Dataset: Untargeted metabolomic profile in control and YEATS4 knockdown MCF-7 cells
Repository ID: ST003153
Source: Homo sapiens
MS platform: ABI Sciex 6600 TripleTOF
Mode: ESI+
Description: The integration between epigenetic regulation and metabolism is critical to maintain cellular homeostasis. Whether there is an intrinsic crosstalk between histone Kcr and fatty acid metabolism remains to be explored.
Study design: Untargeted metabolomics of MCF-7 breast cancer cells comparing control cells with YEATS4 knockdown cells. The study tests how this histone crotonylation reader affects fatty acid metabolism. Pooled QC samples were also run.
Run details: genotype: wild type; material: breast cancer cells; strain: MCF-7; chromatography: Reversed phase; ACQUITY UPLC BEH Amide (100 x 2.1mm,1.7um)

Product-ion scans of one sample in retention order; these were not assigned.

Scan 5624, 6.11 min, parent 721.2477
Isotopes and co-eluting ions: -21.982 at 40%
# 0-20%
98.0181 / 105.0840 / 110.0983 / 217.2518 / 221.0215 / 226.9908 / 240.8140 / 258.1276 / 281.1064 / 304.0322 / 325.0204 / 327.1344 / 369.2198 / 427.0342 / 472.0712 / 477.1935 / 486.1350 / 522.0947 / 522.1974 / 538.2350 / 546.0820 / 546.2035 / 558.0950 / 561.1603 / 575.1726 / 605.1599 / 641.2183
# 20-100%
104.1109 / 280.1011 / 296.0792 / 384.0811 / 464.1353 / 537.2052 / 545.2087 / 553.1987 / 721.2510

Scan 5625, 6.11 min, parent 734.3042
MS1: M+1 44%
# 0-20%
86.0989 / 104.1109 / 207.2162 / 221.0257 / 272.1380 / 296.0865 / 361.2270 / 456.1045 / 464.1474 / 535.5582 / 545.1825 / 553.2053 / 559.1912 / 691.3024 / 721.2472
# 20-100%
280.1011 / 477.1905 / 537.2182 / 734.3005

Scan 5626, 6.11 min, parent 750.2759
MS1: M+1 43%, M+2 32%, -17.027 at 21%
# 0-20%
62.8972 / 104.1095 / 134.8878 / 138.0432 / 147.1037 / 155.9778 / 180.0067 / 216.1388 / 221.0215 / 258.1118 / 283.0915 / 350.1903 / 361.2297 / 387.4763 / 403.4334 / 418.9930 / 427.1882 / 456.0895 / 472.0743 / 477.1874 / 478.4592 / 493.1693 / 500.1160 / 511.9998 / 518.2388 / 534.1964 / 553.8369 / 561.1603 / 691.2913 / 707.2976 / 734.3005 / 750.2785
# 20-100%
280.1058 / 296.0744 / 537.2150 / 553.1954

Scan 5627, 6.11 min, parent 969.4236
# 0-20%
76.9486 / 104.1081 / 173.9048 / 208.0992 / 212.8723 / 216.0686 / 234.0104 / 280.1082 / 288.0789 / 290.3614 / 296.0865 / 313.7190 / 375.9118 / 417.8776 / 425.9517 / 434.1762 / 435.3689 / 442.2606 / 493.1569 / 514.0179 / 520.3813 / 548.6960 / 553.2053 / 557.5639 / 569.4805 / 575.1153 / 602.1454 / 652.4163 / 701.8140 / 706.2701 / 712.3299 / 735.2072 / 772.1780
# 20-100%
537.2182 / 794.3251 / 969.4314

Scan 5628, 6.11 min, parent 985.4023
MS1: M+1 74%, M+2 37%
# 20-100%
49.0422 / 55.9788 / 101.9853 / 104.1109 / 110.0821 / 116.0440 / 151.9324 / 160.8437 / 178.1692 / 216.2339 / 228.0189 / 280.1082 / 324.7266 / 337.0067 / 347.3715 / 390.6697 / 405.2731 / 406.4368 / 450.1542 / 475.7762 / 497.8901 / 512.8683 / 537.1954 / 579.3021 / 597.4714 / 605.6716 / 656.3493 / 682.2130 / 701.3934 / 707.1556 / 728.2882 / 732.0820 / 742.7218 / 794.3409 / 810.2836 / 969.4270

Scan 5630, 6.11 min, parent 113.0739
# 0-20%
41.0613 / 41.9076 / 42.0379 / 43.0572 / 44.0151 / 44.9807 / 48.9468 / 49.0796 / 49.9161 / 51.0705 / 52.0098 / 55.8947 / 58.9822 / 60.9585 / 64.0122 / 71.0809 / 71.8913 / 72.9077 / 74.0134 / 79.0548 / 80.9972 / 82.0542 / 82.8940 / 83.0553 / 86.0624 / 91.9876 / 96.0592 / 96.9635 / 97.9193 / 98.9036 / 100.9081 / 103.1410 / 110.8886
# 20-100%
68.0568 / 70.0679 / 84.9707

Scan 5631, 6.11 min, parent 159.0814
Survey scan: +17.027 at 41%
# 0-20%
43.0544 / 68.0510 / 71.0489 / 86.0598 / 98.9749 / 113.0733
# 20-100%
70.0667

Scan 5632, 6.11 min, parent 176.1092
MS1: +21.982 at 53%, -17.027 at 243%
# 0-20%
86.0611 / 113.0748 / 114.0587
# 20-100%
70.0667

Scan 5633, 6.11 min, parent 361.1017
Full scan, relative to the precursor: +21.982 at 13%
# 0-20%
60.0839 / 71.0738 / 104.1081 / 113.0733 / 114.0542 / 116.0788 / 125.0019 / 135.0152 / 166.0649 / 178.0285 / 184.0834 / 184.9749 / 227.9850 / 235.0930 / 254.0076 / 265.1105 / 266.0060 / 284.0239 / 298.1140 / 302.0237
# 20-100%
70.0667 / 86.0976 / 343.0891

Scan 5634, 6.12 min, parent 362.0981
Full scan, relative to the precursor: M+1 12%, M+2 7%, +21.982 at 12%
# 0-20%
56.0524 / 57.0352 / 60.0817 / 71.0738 / 76.0231 / 87.1047 / 122.9941 / 125.0034 / 135.0152 / 149.0103 / 150.9984 / 170.0292 / 179.0256 / 184.9730 / 189.0435 / 198.9810 / 202.9616 / 207.0302 / 208.0871 / 221.0236 / 227.9828 / 228.9834 / 236.0896 / 254.9986 / 288.0598 / 303.0235 / 314.0701
# 20-100%
86.0989 / 104.1095 / 166.0686 / 184.0777 / 266.1069 / 266.9994 / 285.0148 / 344.0868 / 362.0983

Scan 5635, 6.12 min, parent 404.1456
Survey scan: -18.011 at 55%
# 0-20%
60.0839 / 71.0773 / 87.1033 / 122.9972 / 125.0019 / 126.9293 / 127.9304 / 135.0233 / 142.0864 / 157.1067 / 161.0113 / 184.9501 / 185.0514 / 207.0342 / 221.0215 / 225.0386 / 228.9834 / 240.1123 / 253.0164 / 265.1128 / 266.9994 / 285.0148 / 301.0183 / 303.0357 / 309.0493 / 362.0983 / 386.1247
# 20-100%
86.1002 / 104.1081 / 166.0686 / 184.0758 / 250.1364 / 266.1069 / 284.1187 / 344.0868 / 368.1296

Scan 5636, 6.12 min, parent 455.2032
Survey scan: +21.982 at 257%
# 0-20%
86.0989
# 20-100%
104.1109 / 221.0278 / 280.1058

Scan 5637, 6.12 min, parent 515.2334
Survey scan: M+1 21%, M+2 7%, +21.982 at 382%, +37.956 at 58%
# 0-20%
280.1011 / 515.2390
# 20-100%
104.1095 / 258.1208

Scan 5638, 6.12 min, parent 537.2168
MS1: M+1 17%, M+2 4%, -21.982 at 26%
# 0-20%
104.1095 / 221.0278 / 537.2182
# 20-100%
280.1035

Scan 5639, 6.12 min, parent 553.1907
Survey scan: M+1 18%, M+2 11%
# 0-20%
104.1095 / 221.0299 / 237.0018 / 537.2150 / 553.1954
# 20-100%
280.1035 / 296.0768

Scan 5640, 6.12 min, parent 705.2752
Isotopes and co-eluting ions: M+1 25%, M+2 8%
# 0-20%
104.1109 / 191.0390 / 199.0405 / 207.1798 / 211.7522 / 221.0361 / 234.8453 / 236.9974 / 258.1186 / 280.8825 / 295.1755 / 331.2627 / 361.2216 / 364.9090 / 366.3252 / 369.7628 / 396.0716 / 398.8987 / 412.9994 / 418.1592 / 428.8687 / 429.3374 / 446.7674 / 448.9921 / 450.9089 / 456.0895 / 479.1942 / 489.7422 / 492.5391 / 500.1380 / 545.1792 / 554.2107
# 20-100%
280.1058 / 296.0768 / 448.1616 / 537.2150

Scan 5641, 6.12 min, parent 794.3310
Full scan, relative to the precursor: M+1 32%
# 0-20%
104.1109 / 109.0934 / 110.0555 / 156.9605 / 169.0831 / 193.0996 / 221.0361 / 256.1467 / 272.1426 / 280.1035 / 294.9872 / 296.0792 / 301.8772 / 309.7340 / 309.9492 / 339.7315 / 342.8496 / 361.2243 / 370.2575 / 380.3335 / 423.9527 / 448.1646 / 456.1135 / 461.1366 / 515.9346 / 520.6507 / 530.6779 / 545.0316 / 545.1332 / 559.1712 / 562.5861 / 593.8459 / 645.2067 / 705.2658
# 20-100%
537.2150 / 794.3251

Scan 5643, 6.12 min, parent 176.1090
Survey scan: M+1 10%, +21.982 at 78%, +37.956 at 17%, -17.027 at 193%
# 0-20%
86.0624 / 113.0748 / 114.0587
# 20-100%
70.0679

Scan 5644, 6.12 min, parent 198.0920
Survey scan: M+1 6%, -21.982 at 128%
# 0-20%
56.9673 / 84.0444 / 86.0637 / 96.0467 / 97.0022 / 98.9777 / 110.0717 / 113.0762 / 114.0572 / 116.0773 / 153.0691
# 20-100%
70.0667

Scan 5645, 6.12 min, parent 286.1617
# 20-100%
54.0835 / 55.9809 / 58.9811 / 60.0599 / 70.0667 / 72.0450 / 82.9157 / 84.0560 / 85.0316 / 98.9805 / 102.0477 / 102.9983 / 104.1095 / 111.0455 / 112.0906 / 114.0407 / 115.0877 / 116.0743 / 124.0123 / 127.0069 / 139.0473 / 141.0363 / 143.0849 / 151.9687 / 153.0726 / 154.0688 / 156.0059 / 168.0029 / 175.1208 / 185.0284 / 186.8874 / 193.2422 / 197.0666 / 208.1134 / 227.1157 / 252.1006

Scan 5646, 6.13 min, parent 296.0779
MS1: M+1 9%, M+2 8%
# 0-20%
60.0806 / 71.0761 / 237.0039 / 296.0767
# 20-100%
86.0989 / 104.1095

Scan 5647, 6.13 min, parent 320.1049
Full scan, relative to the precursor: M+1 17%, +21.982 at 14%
# 0-20%
42.0369 / 49.9707 / 58.9962 / 60.0468 / 68.0510 / 71.0738 / 86.1002 / 86.9971 / 96.0454 / 116.0213 / 144.0194 / 146.0351 / 153.0361 / 159.0840 / 171.0220 / 174.0253 / 174.9795 / 178.0472 / 179.0538 / 189.1362 / 191.0525 / 198.9790 / 200.0430 / 210.9798 / 214.0529 / 224.1813 / 237.0104 / 260.9622 / 296.0840
# 20-100%
76.0230 / 84.0457 / 88.0239 / 104.1095 / 114.0557 / 142.0546 / 162.0258

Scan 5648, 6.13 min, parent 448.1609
# 0-20%
86.0989 / 114.0617 / 191.0486 / 198.9849
# 20-100%
104.1081 / 221.0277 / 280.1034

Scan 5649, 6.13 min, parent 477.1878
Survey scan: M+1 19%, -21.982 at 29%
# 0-20%
86.0963 / 191.0448 / 220.0718 / 331.1015
# 20-100%
104.1095 / 221.0277 / 280.1034

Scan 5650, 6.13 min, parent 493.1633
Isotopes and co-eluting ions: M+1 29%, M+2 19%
# 0-20%
86.1015 / 102.0889 / 105.1070 / 121.0350 / 126.0947 / 139.0556 / 147.0832 / 167.9301 / 220.0656 / 221.0215 / 236.0486 / 275.0646 / 306.7682 / 308.1136 / 308.2937 / 308.9900 / 309.8577 / 311.0685 / 331.1168 / 343.4015 / 347.0048 / 353.0575 / 362.4165 / 367.2052 / 367.9785 / 369.7086 / 369.9303 / 384.1554 / 413.2536 / 421.1994 / 433.1050 / 457.1975
# 20-100%
104.1095 / 236.9996 / 280.0964 / 296.0791

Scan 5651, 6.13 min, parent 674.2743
# 0-20%
60.0828 / 70.0914 / 92.0833 / 104.1124 / 108.9540 / 167.0825 / 188.8541 / 220.0718 / 221.0257 / 231.0060 / 237.0039 / 238.9833 / 258.1230 / 279.2385 / 296.0719 / 342.2903 / 388.0657 / 396.0492 / 417.2515 / 453.0900 / 461.2724 / 465.7534 / 465.9354 / 466.3207 / 485.1531 / 493.2254 / 499.1075 / 509.5984 / 530.6487 / 548.2384 / 616.3816 / 630.6818 / 631.2325 / 659.8355
# 20-100%
280.1058 / 477.1842

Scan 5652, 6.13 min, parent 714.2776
# 0-20%
77.0842 / 120.0182 / 120.9638 / 154.2031 / 154.9562 / 230.9462 / 255.0951 / 258.1230 / 259.0632 / 296.0743 / 388.1238 / 417.2084 / 427.8128 / 427.9873 / 436.0347 / 454.5270 / 456.1014 / 462.3596 / 484.9612 / 500.1159 / 504.2668 / 511.3226 / 525.1207 / 537.2311 / 539.0699 / 542.6553 / 556.1411
# 20-100%
104.1124 / 221.0403 / 280.0987 / 457.1765 / 477.1934 / 517.1515 / 539.1939 / 545.1824 / 714.2853

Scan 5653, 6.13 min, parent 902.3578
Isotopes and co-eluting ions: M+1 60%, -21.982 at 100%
# 0-20%
80.9112 / 134.9156 / 207.9006 / 249.7964 / 326.8599 / 364.8177 / 368.0972 / 373.9198 / 381.8506 / 392.2184 / 420.3115 / 444.8415 / 448.1378 / 479.7849 / 481.5042 / 492.5203 / 504.9360 / 555.1241 / 556.1808 / 583.3071 / 585.8555 / 608.6358 / 634.2550 / 640.3573 / 645.2423 / 648.7670 / 682.8738 / 714.2816 / 718.2157 / 723.9633
# 20-100%
280.1034 / 457.1645 / 537.2246 / 705.2694 / 734.2966 / 902.3672

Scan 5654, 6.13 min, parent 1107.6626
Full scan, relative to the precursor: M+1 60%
# 0-20%
40.0651 / 47.9685 / 59.0318 / 104.1023 / 186.0277 / 195.1438 / 250.2030 / 258.1163 / 259.8940 / 280.0822 / 286.7851 / 290.2943 / 297.9562 / 356.1804 / 410.9997 / 432.2309 / 469.5615 / 489.4343 / 493.7624 / 628.8936 / 673.8547 / 685.3844 / 705.2993 / 723.7024 / 747.5362 / 795.2243 / 861.8528 / 885.6348 / 902.3757 / 902.5107 / 921.8572 / 944.3260 / 972.9744 / 1000.9968 / 1020.3064
# 20-100%
1107.6573

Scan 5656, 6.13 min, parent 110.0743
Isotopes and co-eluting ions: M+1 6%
# 0-20%
41.0415 / 41.9113 / 42.0397 / 43.0443 / 45.0637 / 46.0721 / 47.0425 / 49.0600 / 50.9872 / 54.0360 / 57.0564 / 63.0031 / 64.0763 / 65.9277 / 67.0438 / 67.8992 / 69.0482 / 73.0602 / 74.8914 / 75.0094 / 77.0435 / 79.9395 / 83.8706 / 83.9762 / 85.0861 / 86.8622 / 90.0221 / 91.8730 / 92.0239
# 20-100%
56.0514 / 66.0350 / 81.0478 / 82.0542 / 83.0630 / 93.0473 / 110.0747

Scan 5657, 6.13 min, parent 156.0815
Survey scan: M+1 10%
# 0-20%
41.0388 / 56.0503 / 66.0350 / 68.0498 / 81.0452 / 82.0555 / 95.0618 / 111.0574
# 20-100%
83.0630 / 93.0473 / 110.0747

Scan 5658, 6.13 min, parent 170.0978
# 0-20%
41.0388 / 42.0360 / 54.0360 / 56.0514 / 66.0361 / 67.0450 / 68.0533 / 69.0458 / 80.0501 / 81.0465 / 82.0529 / 93.0446 / 95.0631 / 97.0770 / 107.0626 / 125.0757 / 135.0658 / 170.0970
# 20-100%
83.0630 / 96.0715 / 109.0787 / 110.0747 / 124.0906

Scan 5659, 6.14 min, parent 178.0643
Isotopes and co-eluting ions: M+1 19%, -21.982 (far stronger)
# 0-20%
43.0203 / 44.0496 / 53.0406 / 61.0101 / 67.0415 / 68.0556 / 71.0678 / 72.0737 / 74.0243 / 77.0410 / 81.0452 / 83.0617 / 86.0689 / 88.0252 / 89.0089 / 93.0487 / 95.0604 / 96.0743 / 97.0784 / 105.1272 / 109.0773 / 113.0733 / 114.0602 / 115.0846 / 116.0652 / 118.0800 / 120.0536 / 133.0367 / 133.9737 / 134.9303 / 135.0739 / 137.8484 / 138.9909 / 170.1281
# 20-100%
70.0679 / 124.0890

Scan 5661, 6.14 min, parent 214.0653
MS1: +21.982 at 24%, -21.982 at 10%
# 20-100%
56.9673 / 70.0667 / 71.0702 / 77.0398 / 81.0326 / 84.0844 / 105.0480 / 110.0762 / 121.9551 / 125.0396 / 127.0829 / 128.0639 / 131.1405 / 132.0094 / 132.8228 / 133.0967 / 134.0697 / 136.9934 / 138.0052 / 139.0937 / 140.0733 / 141.1148 / 144.0093 / 144.9435 / 146.1710 / 146.9349 / 150.0862 / 151.0122 / 153.0361 / 153.9362 / 155.9339 / 157.9092 / 167.2042 / 197.0883 / 199.9078 / 210.8369

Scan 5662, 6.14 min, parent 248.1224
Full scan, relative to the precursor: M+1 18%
# 0-20%
43.0166 / 57.0384 / 59.0718 / 60.0860 / 70.0691 / 71.0726 / 84.0457 / 86.0950 / 91.0357 / 95.0576 / 102.0562 / 103.0439 / 105.0177 / 116.0410 / 119.8412 / 130.0548 / 136.0557 / 139.0489 / 144.1055 / 146.9179 / 150.8758 / 151.0191 / 163.0901 / 163.8304 / 168.8218 / 176.1228 / 178.1992 / 181.0527 / 181.1794 / 183.1426 / 183.8756 / 184.1062 / 184.9271 / 189.0029 / 203.9779
# 20-100%
85.0290

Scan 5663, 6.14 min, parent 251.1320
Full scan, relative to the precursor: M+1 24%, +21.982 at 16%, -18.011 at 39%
# 0-20%
43.0166 / 44.0542 / 56.0514 / 68.0487 / 69.0342 / 76.0218 / 85.0277 / 86.0116 / 87.0456 / 96.0509 / 98.0626 / 102.0591 / 104.0665 / 104.9990 / 110.0585 / 111.0426 / 114.0602 / 122.0886 / 124.0796 / 126.0552 / 128.0766 / 134.0518 / 141.0597 / 142.0311 / 166.9644 / 170.0970 / 188.1017 / 198.0879 / 205.1176 / 216.1016
# 20-100%
59.0491 / 84.0457 / 130.0532 / 152.0762 / 196.9759 / 223.9794

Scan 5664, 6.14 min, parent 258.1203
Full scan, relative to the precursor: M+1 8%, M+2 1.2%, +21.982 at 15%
# 0-20%
60.0828 / 71.0749 / 98.9874 / 166.0685 / 184.0795
# 20-100%
86.0989 / 104.1095 / 125.0034

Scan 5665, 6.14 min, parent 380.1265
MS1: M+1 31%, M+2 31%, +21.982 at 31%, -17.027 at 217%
# 0-20%
60.0806 / 71.0761 / 98.9888 / 148.0477 / 162.0294 / 166.0667 / 184.0795 / 233.0675
# 20-100%
86.0989 / 104.1095 / 125.0034

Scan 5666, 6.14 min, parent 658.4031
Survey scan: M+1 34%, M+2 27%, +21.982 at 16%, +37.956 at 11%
# 0-20%
76.0230 / 89.0461 / 103.0668 / 104.1109 / 148.0443 / 162.0276 / 170.0401 / 179.0519 / 192.0620 / 213.1328 / 226.1615 / 233.0632 / 234.0899 / 244.1711 / 252.1497 / 258.1208 / 280.1081 / 297.1102 / 302.1458 / 310.1843 / 345.0990 / 381.0793 / 387.2190 / 388.0961 / 401.2148 / 402.7872 / 415.2272 / 446.7049 / 456.3235 / 495.0905 / 504.2888 / 505.8175 / 528.2104 / 560.5245 / 563.5063
# 20-100%
658.3995

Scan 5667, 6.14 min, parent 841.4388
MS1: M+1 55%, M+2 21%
# 0-20%
104.1109 / 179.0801 / 244.1799 / 249.1105 / 258.1208 / 259.2713 / 262.2715 / 280.0869 / 302.1311 / 303.7014 / 346.0552 / 378.1849 / 387.2328 / 489.0986 / 513.6929 / 525.6426 / 526.2743 / 550.2409 / 586.3420 / 588.0107 / 589.4088 / 589.6476 / 615.9769 / 628.1643 / 644.2039 / 658.4103 / 665.2290 / 666.1827 / 686.1425 / 717.4777 / 768.5229 / 779.4037 / 781.2057 / 823.4581 / 838.8135
# 20-100%
841.4369
